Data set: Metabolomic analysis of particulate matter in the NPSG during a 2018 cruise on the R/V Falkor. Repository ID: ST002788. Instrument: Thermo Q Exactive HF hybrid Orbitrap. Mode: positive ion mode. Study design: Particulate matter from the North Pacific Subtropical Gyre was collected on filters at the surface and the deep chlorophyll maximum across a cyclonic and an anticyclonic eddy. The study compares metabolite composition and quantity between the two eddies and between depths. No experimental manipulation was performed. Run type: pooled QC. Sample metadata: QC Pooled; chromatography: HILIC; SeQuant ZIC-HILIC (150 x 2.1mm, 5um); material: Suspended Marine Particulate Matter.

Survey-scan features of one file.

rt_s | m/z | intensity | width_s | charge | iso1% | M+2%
19 | 101.071 | 5.9e6 | 3 | 1 | 4 | -
19 | 111.092 | 3.1e6 | 6 | 1 | 7 | -
19 | 87.092 | 2.1e6 | 3 | - | - | -
19 | 84.056 | 1.8e6 | 4 | - | - | -
19 | 85.077 | 1.6e6 | 4 | - | - | -
19 | 128.118 | 1.4e6 | 3 | - | - | -
19 | 102.067 | 9.6e5 | 4 | - | - | -
19 | 130.098 | 6.8e5 | 3 | - | - | -
19 | 144.077 | 5.0e5 | 3 | - | - | -
19 | 144.113 | 3.9e5 | 3 | - | - | -
19 | 127.098 | 3.3e5 | 6 | - | - | -
19 | 115.087 | 2.9e5 | 7 | - | - | -
19 | 73.077 | 2.8e5 | 5 | - | - | -
19 | 171.124 | 2.7e5 | 9 | - | - | -
19 | 129.066 | 2.5e5 | 5 | - | - | -
19 | 167.129 | 2.4e5 | 7 | - | - | -
20 | 126.103 | 1.7e6 | 6 | 1 | 5 | -
20 | 112.087 | 1.3e6 | 6 | - | - | -
20 | 97.077 | 1.1e6 | 7 | - | - | -
20 | 153.114 | 9.2e5 | 6 | - | - | -
20 | 110.072 | 7.8e5 | 7 | - | - | -
20 | 128.082 | 7.4e5 | 7 | - | - | -
20 | 151.098 | 6.9e5 | 6 | - | - | -
20 | 140.082 | 6.6e5 | 6 | - | - | -
20 | 154.098 | 5.7e5 | 6 | - | - | -
20 | 169.109 | 5.7e5 | 6 | - | - | -
20 | 100.051 | 4.9e5 | 5 | - | - | -
20 | 114.103 | 4.8e5 | 6 | - | - | -
20 | 155.093 | 4.0e5 | 5 | - | - | -
20 | 166.109 | 4.0e5 | 5 | - | - | -
20 | 139.098 | 4.0e5 | 6 | - | - | -
20 | 168.113 | 3.9e5 | 6 | - | - | -
20 | 167.093 | 3.5e5 | 7 | - | - | -
20 | 142.098 | 3.5e5 | 6 | - | - | -
20 | 192.125 | 3.2e5 | 6 | - | - | -
20 | 181.109 | 3.0e5 | 7 | - | - | -
20 | 99.067 | 2.8e5 | 6 | - | - | -
20 | 117.066 | 2.6e5 | 4 | - | - | -
20 | 156.113 | 2.6e5 | 6 | - | - | -
20 | 183.124 | 2.5e5 | 7 | - | - | -
22 | 122.072 | 1.0e6 | 6 | - | - | -
22 | 109.076 | 7.4e5 | 6 | - | - | -
22 | 150.103 | 6.3e5 | 6 | - | - | -
26 | 149.117 | 5.8e5 | 144 | 1 | 8 | -
30 | 169.108 | 3.3e5 | 8 | - | - | -
30 | 61.040 | 8.4e5 | 368 | - | - | -
30 | 334.186 | 3.1e5 | 146 | - | - | -
30 | 278.160 | 2.6e5 | 481 | - | - | -
30 | 123.100 | 2.4e5 | 474 | - | - | -
33 | 111.092 | 2.0e6 | 4 | - | - | -
33 | 101.071 | 1.7e6 | 5 | - | - | -
33 | 87.092 | 1.2e6 | 3 | - | - | -
33 | 126.103 | 1.0e6 | 3 | - | - | -
33 | 112.087 | 1.0e6 | 8 | - | - | -
33 | 84.056 | 9.3e5 | 6 | - | - | -
33 | 85.077 | 8.4e5 | 3 | - | - | -
33 | 128.082 | 5.7e5 | 5 | - | - | -
33 | 153.114 | 5.4e5 | 8 | - | - | -
33 | 102.067 | 4.2e5 | 5 | - | - | -
33 | 130.098 | 4.1e5 | 4 | - | - | -
33 | 150.103 | 4.1e5 | 8 | - | - | -
33 | 154.098 | 4.0e5 | 8 | - | - | -
33 | 114.103 | 3.4e5 | 3 | - | - | -
33 | 168.113 | 2.5e5 | 10 | - | - | -
40 | 135.102 | 1.0e6 | 341 | - | - | -
41 | 84.056 | 5.6e5 | 5 | - | - | -
47 | 111.092 | 1.0e6 | 9 | 1 | 6 | 5
47 | 112.087 | 6.9e5 | 5 | - | - | -
47 | 153.114 | 2.8e5 | 6 | - | - | -
47 | 87.092 | 6.4e5 | 5 | - | - | -
47 | 126.103 | 5.3e5 | 6 | - | - | -
47 | 85.077 | 4.6e5 | 5 | - | - | -
51 | 272.970 | 3.8e5 | 125 | - | - | -
61 | 111.092 | 1.1e6 | 4 | - | - | -
69 | 85.077 | 4.5e5 | 4 | - | - | -
69 | 128.082 | 4.3e5 | 4 | - | - | -
73 | 112.087 | 7.1e5 | 4 | - | - | -
73 | 84.056 | 6.3e5 | 8 | - | - | -
73 | 126.103 | 5.6e5 | 5 | - | - | -
73 | 122.072 | 5.0e5 | 4 | - | - | -
73 | 109.076 | 4.6e5 | 9 | - | - | -
73 | 153.114 | 3.7e5 | 10 | - | - | -
73 | 140.082 | 3.4e5 | 9 | - | - | -
73 | 154.098 | 2.8e5 | 5 | - | - | -
73 | 150.103 | 2.6e5 | 5 | - | - | -
73 | 169.108 | 2.5e5 | 12 | - | - | -
74 | 101.071 | 9.9e5 | 4 | - | - | -
74 | 87.092 | 4.7e5 | 5 | - | - | -
74 | 102.067 | 3.1e5 | 4 | - | - | -
74 | 130.098 | 2.5e5 | 17 | - | - | -
78 | 111.092 | 8.1e5 | 4 | - | - | -
78 | 151.098 | 3.2e5 | 9 | - | - | -
86 | 111.092 | 2.5e6 | 4 | - | - | -
86 | 112.087 | 1.1e6 | 4 | - | - | -
86 | 122.072 | 9.8e5 | 4 | - | - | -
86 | 109.076 | 9.2e5 | 4 | - | - | -
86 | 97.077 | 8.4e5 | 4 | - | - | -
86 | 153.114 | 7.1e5 | 6 | - | - | -
86 | 126.103 | 7.1e5 | 4 | - | - | -
86 | 150.103 | 6.0e5 | 4 | - | - | -
